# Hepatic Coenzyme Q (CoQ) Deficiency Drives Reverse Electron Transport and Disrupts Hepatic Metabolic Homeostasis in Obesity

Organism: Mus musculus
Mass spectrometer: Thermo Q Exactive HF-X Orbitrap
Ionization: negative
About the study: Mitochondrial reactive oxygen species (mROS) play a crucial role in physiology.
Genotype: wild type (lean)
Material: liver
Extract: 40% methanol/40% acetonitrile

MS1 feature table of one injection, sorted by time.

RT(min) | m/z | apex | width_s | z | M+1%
15.68 | 168.981 | 2.3e4 | 43 | - | -
15.68 | 154.062 | 2.3e4 | 28 | - | -
15.68 | 157.087 | 2.2e4 | 63 | - | -
15.68 | 94.997 | 2.2e4 | 11 | - | -
15.68 | 236.879 | 2.0e4 | 56 | - | -
15.68 | 175.962 | 1.8e4 | 8 | - | -
15.70 | 129.019 | 1.5e4 | 51 | - | -
15.70 | 316.982 | 1.3e4 | 61 | - | -
15.72 | 94.964 | 1.8e4 | 14 | - | -
15.72 | 140.987 | 1.7e4 | 24 | - | -
15.72 | 234.983 | 1.4e4 | 49 | - | -
15.74 | 244.961 | 3.9e4 | 63 | - | -
15.74 | 197.998 | 3.7e4 | 52 | - | -
15.74 | 167.984 | 3.6e4 | 50 | - | -
15.74 | 172.917 | 3.5e4 | 23 | - | -
15.77 | 256.961 | 1.2e5 | 50 | 1 | 6
15.77 | 179.038 | 9.7e4 | 127 | - | -
15.77 | 178.984 | 5.5e4 | 20 | - | -
15.77 | 233.983 | 1.8e4 | 24 | - | -
15.77 | 172.875 | 1.8e4 | 18 | - | -
15.77 | 197.093 | 1.7e4 | 30 | - | -
15.77 | 187.061 | 1.4e4 | 89 | - | -
15.80 | 161.046 | 2.4e4 | 141 | - | -
15.82 | 172.833 | 2.4e4 | 10 | - | -
15.84 | 173.082 | 2.6e4 | 15 | - | -
15.84 | 94.930 | 1.6e4 | 18 | - | -
15.84 | 95.031 | 1.5e4 | 15 | - | -
15.86 | 250.982 | 2.2e4 | 63 | - | -
15.89 | 94.998 | 2.3e4 | 6 | - | -
15.89 | 304.928 | 2.2e4 | 56 | - | -
15.89 | 226.951 | 1.5e4 | 40 | - | -
15.89 | 316.928 | 1.5e4 | 38 | - | -
15.97 | 121.014 | 1.5e4 | 10 | - | -
16.09 | 172.917 | 3.0e4 | 37 | - | -
16.11 | 178.984 | 4.5e4 | 39 | - | -
16.14 | 172.876 | 1.5e4 | 46 | - | -
16.16 | 94.997 | 2.3e4 | 22 | - | -
16.19 | 172.999 | 3.6e4 | 38 | - | -
16.19 | 173.041 | 1.6e4 | 29 | - | -
16.23 | 172.833 | 1.6e4 | 21 | - | -
16.25 | 172.916 | 3.4e4 | 25 | - | -
16.28 | 96.970 | 1.3e5 | 29 | - | -
16.28 | 99.926 | 2.8e4 | 68 | - | -
16.28 | 94.964 | 2.2e4 | 12 | - | -
16.28 | 140.987 | 1.5e4 | 19 | - | -
16.31 | 156.944 | 1.2e5 | 156 | - | -
16.31 | 276.943 | 1.8e4 | 43 | - | -
16.31 | 194.940 | 1.8e4 | 35 | - | -
16.33 | 100.986 | 1.5e5 | 203 | - | -
16.33 | 144.976 | 3.5e4 | 283 | - | -
16.33 | 293.945 | 3.4e4 | 71 | 1 | 20
16.33 | 196.905 | 2.6e4 | 12 | - | -
16.33 | 94.997 | 2.3e4 | 16 | - | -
16.33 | 258.958 | 1.7e4 | 62 | - | -
16.35 | 252.970 | 9.1e4 | 154 | - | -
16.35 | 233.979 | 6.0e4 | 155 | - | -
16.35 | 210.959 | 5.9e4 | 171 | - | -
16.35 | 350.861 | 4.0e4 | 32 | 1 | 20
16.35 | 286.974 | 3.7e4 | 80 | - | -
16.35 | 270.926 | 2.9e4 | 76 | - | -
16.35 | 136.936 | 1.9e4 | 107 | - | -
16.35 | 351.869 | 1.6e4 | 7 | - | -
16.35 | 121.014 | 1.6e4 | 8 | - | -
16.35 | 394.905 | 1.4e4 | 26 | - | -
16.47 | 173.000 | 3.1e4 | 24 | - | -
16.47 | 121.014 | 1.4e4 | 14 | - | -
16.55 | 94.964 | 2.0e4 | 24 | - | -
16.59 | 94.998 | 2.0e4 | 24 | - | -
16.77 | 178.984 | 2.9e4 | 33 | - | -
16.82 | 96.970 | 8.3e4 | 66 | - | -
17.07 | 94.998 | 1.9e4 | 36 | - | -
17.20 | 172.917 | 2.5e4 | 39 | - | -
17.23 | 178.984 | 2.6e4 | 25 | - | -
17.27 | 352.946 | 1.4e4 | 161 | - | -
17.32 | 94.997 | 1.8e4 | 6 | - | -
17.42 | 173.000 | 2.5e4 | 13 | - | -
17.48 | 94.997 | 1.5e4 | 12 | - | -
17.55 | 94.964 | 1.7e4 | 9 | - | -
17.63 | 94.964 | 1.5e4 | 9 | - | -
17.65 | 178.985 | 2.7e4 | 34 | - | -
17.74 | 312.899 | 5.3e4 | 70 | - | -
17.74 | 175.955 | 2.5e4 | 31 | - | -
17.74 | 372.866 | 2.0e4 | 50 | - | -
17.76 | 294.888 | 4.2e4 | 56 | - | -
17.82 | 311.902 | 8.0e4 | 49 | - | -
17.82 | 156.002 | 6.0e4 | 246 | - | -
17.82 | 172.916 | 3.6e4 | 24 | - | -
17.84 | 172.917 | 3.0e4 | 11 | - | -
17.84 | 234.929 | 3.0e4 | 40 | - | -
17.84 | 156.952 | 2.4e4 | 175 | - | -
17.84 | 173.082 | 2.1e4 | 45 | - | -
17.84 | 172.833 | 1.9e4 | 20 | - | -
17.86 | 121.014 | 1.7e4 | 7 | - | -
17.88 | 286.912 | 3.7e4 | 170 | - | -
17.88 | 173.000 | 2.9e4 | 13 | - | -
17.88 | 336.964 | 2.4e4 | 34 | - | -
17.88 | 394.905 | 1.4e4 | 40 | - | -
17.91 | 256.961 | 1.3e5 | 21 | - | -
17.91 | 370.869 | 1.2e5 | 46 | 1 | 29
17.91 | 334.939 | 6.0e4 | 51 | 1 | 23
17.91 | 270.943 | 5.4e4 | 344 | - | -
17.91 | 78.967 | 4.2e4 | 65 | - | -
17.91 | 175.955 | 2.4e4 | 46 | - | -
17.91 | 257.961 | 2.3e4 | 50 | - | -
17.91 | 258.958 | 1.8e4 | 40 | - | -
17.95 | 178.984 | 4.8e4 | 63 | - | -
17.95 | 172.999 | 3.3e4 | 15 | - | -
17.95 | 94.997 | 3.0e4 | 8 | - | -
17.98 | 293.891 | 5.7e4 | 53 | - | -
17.98 | 156.999 | 4.2e4 | 125 | - | -
18.00 | 94.964 | 2.8e4 | 10 | - | -
18.00 | 180.935 | 2.2e4 | 47 | - | -
18.02 | 314.928 | 2.0e4 | 50 | - | -
18.02 | 172.875 | 1.5e4 | 36 | - | -
18.02 | 430.836 | 1.4e4 | 43 | - | -
18.05 | 254.961 | 1.4e5 | 61 | - | -
18.05 | 256.961 | 1.3e5 | 14 | - | -
18.05 | 78.967 | 4.5e4 | 11 | - | -
18.05 | 94.998 | 3.3e4 | 8 | - | -
18.05 | 192.949 | 2.1e4 | 165 | - | -
18.10 | 278.997 | 1.5e4 | 77 | - | -
18.12 | 114.936 | 2.5e4 | 20 | - | -
18.12 | 255.961 | 1.4e4 | 63 | - | -
18.14 | 204.971 | 1.2e5 | 9 | - | -
18.17 | 276.943 | 3.8e4 | 80 | - | -
18.21 | 134.866 | 1.0e5 | 38 | - | -
18.26 | 114.936 | 3.4e4 | 9 | - | -
18.26 | 196.867 | 1.6e4 | 38 | - | -
18.29 | 136.863 | 1.3e5 | 35 | - | -
18.29 | 204.971 | 1.1e5 | 37 | - | -
18.29 | 96.985 | 4.9e4 | 74 | - | -
18.29 | 207.830 | 4.6e4 | 78 | - | -
18.29 | 194.869 | 1.7e4 | 53 | - | -
18.31 | 94.998 | 2.3e4 | 16 | - | -
18.31 | 294.765 | 1.7e4 | 70 | - | -
18.36 | 336.899 | 1.6e4 | 73 | - | -
18.38 | 156.944 | 5.3e4 | 26 | - | -
18.38 | 114.936 | 3.6e4 | 7 | - | -
18.38 | 177.984 | 1.5e4 | 154 | - | -
18.41 | 77.970 | 5.4e4 | 131 | - | -
18.41 | 94.997 | 3.1e4 | 10 | - | -
18.41 | 94.965 | 2.1e4 | 13 | - | -
18.48 | 114.936 | 3.8e4 | 9 | - | -
18.53 | 205.833 | 1.5e5 | 79 | - | -
18.58 | 256.961 | 7.4e4 | 26 | - | -
18.58 | 105.936 | 2.2e4 | 68 | - | -
18.58 | 300.904 | 2.1e4 | 82 | - | -
18.58 | 94.947 | 1.4e4 | 26 | - | -
18.60 | 136.863 | 1.5e5 | 16 | - | -
18.60 | 234.933 | 3.4e4 | 74 | - | -
18.60 | 181.917 | 2.1e4 | 46 | - | -
18.60 | 195.940 | 1.3e4 | 85 | - | -
18.63 | 180.942 | 1.4e4 | 16 | - | -
18.65 | 114.936 | 3.8e4 | 7 | - | -
18.67 | 194.940 | 1.2e5 | 77 | - | -
18.67 | 311.169 | 1.6e4 | 129 | - | -
18.70 | 120.017 | 5.0e4 | 149 | - | -
18.77 | 218.976 | 2.0e4 | 75 | - | -
18.79 | 181.917 | 2.5e4 | 7 | - | -
18.82 | 240.876 | 1.9e4 | 80 | - | -
18.82 | 216.924 | 1.7e4 | 29 | - | -
18.84 | 212.835 | 2.2e4 | 123 | - | -
18.84 | 214.833 | 2.2e4 | 129 | - | -
18.84 | 268.851 | 2.0e4 | 59 | - | -
18.86 | 162.960 | 1.6e5 | 148 | - | -
18.86 | 122.968 | 4.3e4 | 95 | - | -
18.86 | 157.989 | 4.0e4 | 99 | - | -
18.86 | 81.046 | 3.9e4 | 131 | - | -
18.86 | 121.014 | 3.5e4 | 145 | - | -
18.86 | 178.963 | 2.4e4 | 125 | - | -
18.86 | 150.112 | 2.4e4 | 128 | - | -
18.86 | 166.958 | 1.6e4 | 80 | - | -
18.86 | 94.066 | 1.6e4 | 97 | - | -
18.86 | 148.950 | 1.5e4 | 91 | - | -
18.86 | 334.778 | 1.4e4 | 52 | - | -
18.89 | 254.907 | 1.7e4 | 74 | - | -
18.89 | 172.917 | 1.5e4 | 18 | - | -
18.89 | 140.978 | 1.4e4 | 86 | - | -
18.91 | 135.093 | 9.9e4 | 126 | - | -
18.91 | 94.964 | 2.3e4 | 25 | - | -
18.93 | 105.955 | 1.0e5 | 105 | - | -
18.93 | 181.917 | 2.9e4 | 22 | - | -
18.93 | 214.798 | 2.7e4 | 39 | - | -
18.93 | 270.850 | 1.7e4 | 62 | - | -
18.93 | 322.886 | 1.6e4 | 68 | - | -
18.96 | 204.971 | 7.8e4 | 14 | - | -
18.96 | 114.936 | 4.2e4 | 55 | - | -
18.96 | 180.992 | 4.0e4 | 92 | - | -
18.96 | 94.964 | 2.7e4 | 68 | - | -
18.96 | 138.965 | 2.2e4 | 51 | - | -
18.96 | 358.822 | 1.5e4 | 43 | - | -
18.96 | 138.946 | 1.5e4 | 61 | - | -
18.96 | 338.774 | 1.4e4 | 51 | - | -
18.96 | 223.002 | 1.4e4 | 144 | - | -
18.98 | 180.957 | 1.6e5 | 51 | - | -
18.98 | 223.799 | 1.5e5 | 56 | - | -
18.98 | 116.900 | 1.4e5 | 75 | - | -
18.98 | 228.932 | 1.4e5 | 125 | - | -
18.98 | 221.801 | 1.3e5 | 56 | - | -
18.98 | 236.759 | 1.3e5 | 38 | - | -
18.98 | 156.955 | 1.3e5 | 110 | - | -
18.98 | 249.841 | 1.2e5 | 48 | - | -
18.98 | 236.879 | 1.0e5 | 83 | - | -
18.98 | 159.010 | 9.8e4 | 97 | - | -
18.98 | 116.899 | 9.3e4 | 70 | - | -
18.98 | 178.945 | 8.3e4 | 51 | - | -
18.98 | 238.878 | 8.3e4 | 83 | - | -
18.98 | 182.955 | 7.7e4 | 49 | - | -
18.98 | 179.919 | 6.8e4 | 74 | - | -
18.98 | 293.176 | 5.1e4 | 152 | 1 | 25
18.98 | 96.936 | 4.3e4 | 52 | - | -
18.98 | 222.927 | 3.4e4 | 98 | - | -
18.98 | 212.800 | 3.1e4 | 44 | - | -
18.98 | 204.913 | 3.0e4 | 120 | - | -
18.98 | 98.934 | 2.3e4 | 42 | - | -
18.98 | 200.945 | 2.2e4 | 98 | - | -
18.98 | 360.821 | 2.0e4 | 48 | - | -
18.98 | 137.028 | 1.7e4 | 145 | - | -
18.98 | 135.973 | 1.7e4 | 93 | - | -
18.98 | 139.979 | 1.6e4 | 77 | - | -
18.98 | 325.184 | 1.5e4 | 110 | - | -
18.98 | 194.877 | 1.5e4 | 34 | - | -
18.98 | 246.963 | 1.5e4 | 89 | - | -
18.98 | 227.879 | 1.3e4 | 42 | - | -
18.98 | 176.911 | 1.3e4 | 39 | - | -
19.00 | 159.887 | 3.2e4 | 62 | - | -
19.00 | 216.796 | 1.8e4 | 44 | - | -
19.00 | 332.660 | 1.6e4 | 31 | - | -
19.00 | 184.968 | 1.5e4 | 84 | - | -
19.02 | 94.998 | 2.8e4 | 28 | - | -
19.07 | 180.943 | 2.9e4 | 38 | - | -
19.07 | 336.776 | 2.4e4 | 49 | - | -
19.07 | 203.854 | 1.4e4 | 42 | - | -
19.09 | 273.886 | 3.8e4 | 39 | - | -
19.09 | 174.913 | 2.3e4 | 62 | - | -
19.12 | 138.860 | 6.0e4 | 48 | - | -
19.12 | 136.967 | 4.8e4 | 46 | - | -
19.12 | 238.757 | 2.9e4 | 32 | - | -
19.12 | 192.879 | 2.8e4 | 98 | - | -
19.12 | 94.957 | 1.4e4 | 52 | - | -
19.14 | 204.971 | 8.4e4 | 8 | - | -
19.14 | 225.796 | 7.5e4 | 58 | 1 | 6
19.14 | 94.930 | 2.1e4 | 44 | - | -
19.14 | 92.977 | 1.8e4 | 41 | - | -
19.14 | 201.855 | 1.6e4 | 51 | - | -
19.16 | 216.924 | 1.9e4 | 32 | - | -
19.16 | 135.929 | 1.6e4 | 46 | - | -
19.19 | 251.839 | 2.2e4 | 48 | - | -
19.26 | 181.917 | 2.8e4 | 26 | - | -
19.26 | 182.922 | 1.4e4 | 31 | - | -
19.37 | 164.978 | 2.5e4 | 134 | - | -
19.40 | 180.840 | 1.5e4 | 13 | - | -
19.42 | 176.844 | 3.0e4 | 20 | - | -
19.44 | 94.998 | 2.1e4 | 30 | - | -
19.47 | 178.843 | 2.8e4 | 17 | - | -
19.47 | 178.841 | 1.9e4 | 22 | - | -
19.47 | 180.840 | 1.9e4 | 12 | - | -
19.52 | 180.942 | 1.5e4 | 9 | - | -
19.54 | 167.878 | 2.1e4 | 23 | - | -
19.54 | 169.878 | 2.0e4 | 21 | - | -
19.54 | 244.906 | 1.8e4 | 108 | - | -
19.61 | 182.989 | 4.9e4 | 155 | - | -
19.61 | 294.904 | 4.5e4 | 104 | - | -
19.61 | 150.938 | 4.1e4 | 151 | - | -
19.61 | 148.907 | 2.8e4 | 154 | - | -
19.61 | 116.935 | 2.0e4 | 125 | - | -
19.61 | 288.909 | 1.9e4 | 67 | - | -
19.61 | 180.926 | 1.5e4 | 77 | - | -
19.69 | 190.931 | 3.0e4 | 111 | - | -
19.97 | 136.863 | 1.3e5 | 23 | - | -
19.97 | 208.935 | 1.1e5 | 91 | - | -
19.97 | 204.971 | 1.1e5 | 116 | - | -
19.97 | 198.966 | 8.4e4 | 167 | - | -
19.97 | 222.915 | 7.7e4 | 133 | - | -
19.97 | 262.908 | 5.1e4 | 121 | - | -
19.97 | 210.932 | 4.2e4 | 103 | - | -
19.97 | 168.949 | 3.8e4 | 174 | - | -
19.97 | 114.936 | 3.4e4 | 14 | - | -
19.97 | 126.905 | 3.0e4 | 120 | - | -
19.97 | 328.880 | 3.0e4 | 96 | - | -
19.97 | 310.935 | 2.9e4 | 134 | - | -
19.97 | 334.897 | 2.3e4 | 83 | - | -
19.97 | 201.020 | 2.3e4 | 175 | - | -
19.99 | 156.943 | 6.0e4 | 89 | - | -
19.99 | 94.998 | 1.8e4 | 23 | - | -
20.02 | 256.903 | 1.8e4 | 122 | - | -
20.07 | 232.941 | 2.6e4 | 109 | - | -
20.20 | 114.936 | 2.6e4 | 6 | - | -
20.23 | 136.863 | 1.0e5 | 9 | - | -
20.25 | 298.913 | 1.4e4 | 202 | - | -
20.41 | 114.936 | 2.8e4 | 14 | - | -
20.51 | 136.863 | 9.8e4 | 14 | - | -
20.51 | 114.936 | 2.7e4 | 10 | - | -
20.51 | 140.986 | 1.3e4 | 10 | - | -
20.65 | 238.946 | 2.1e4 | 108 | - | -
20.72 | 148.907 | 1.8e4 | 11 | - | -
20.75 | 136.863 | 1.3e5 | 14 | - | -
20.77 | 198.954 | 8.5e4 | 125 | 1 | 4
20.77 | 264.926 | 5.2e4 | 118 | 1 | 6
20.88 | 304.918 | 5.0e4 | 112 | - | -
20.88 | 370.890 | 2.3e4 | 93 | - | -
20.88 | 298.901 | 1.5e4 | 72 | - | -
20.90 | 136.863 | 1.4e5 | 9 | - | -
21.21 | 146.966 | 2.4e4 | 41 | - | -
21.26 | 204.971 | 5.7e4 | 6 | - | -
21.46 | 181.917 | 2.2e4 | 16 | - | -
21.46 | 114.936 | 2.2e4 | 20 | - | -
21.46 | 141.047 | 1.8e4 | 17 | - | -
21.46 | 180.943 | 1.8e4 | 17 | - | -
21.46 | 140.986 | 1.8e4 | 50 | - | -
21.48 | 182.922 | 2.6e4 | 29 | - | -
21.48 | 216.946 | 1.6e4 | 20 | - | -
21.55 | 126.905 | 1.4e4 | 5 | - | -
21.59 | 180.942 | 2.0e4 | 20 | - | -
21.83 | 180.924 | 1.0e5 | 6 | - | -
21.83 | 182.922 | 3.7e4 | 18 | - | -
